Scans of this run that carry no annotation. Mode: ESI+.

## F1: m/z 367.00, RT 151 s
{367.000, 100.0}

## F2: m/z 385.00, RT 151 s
{385.000, 100.0}

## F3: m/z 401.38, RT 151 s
{177.190, 0.6};{383.330, 2.5};{401.380, 100.0}

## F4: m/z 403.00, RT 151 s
{385.000, 1.6};{403.000, 100.0}

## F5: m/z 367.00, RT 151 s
{367.000, 100.0}

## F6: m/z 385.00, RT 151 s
{385.000, 100.0}

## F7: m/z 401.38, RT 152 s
{177.190, 0.6};{383.330, 2.5};{401.380, 100.0}

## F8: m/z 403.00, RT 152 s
{385.000, 1.7};{403.000, 100.0}

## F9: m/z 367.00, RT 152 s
{367.000, 100.0}

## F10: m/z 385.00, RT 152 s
{385.000, 100.0}

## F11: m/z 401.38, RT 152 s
{177.190, 0.6};{383.330, 2.5};{401.380, 100.0}

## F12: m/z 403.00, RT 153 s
{385.000, 1.7};{403.000, 100.0}

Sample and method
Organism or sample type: Mus musculus
Mass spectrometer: Thermo TSQ Quantiva
Material: Liver
Genotype: wild type (TCF7L2 LoxP/LoxP control)
Method: C4 analysis, targeted LC-MS
Treatment: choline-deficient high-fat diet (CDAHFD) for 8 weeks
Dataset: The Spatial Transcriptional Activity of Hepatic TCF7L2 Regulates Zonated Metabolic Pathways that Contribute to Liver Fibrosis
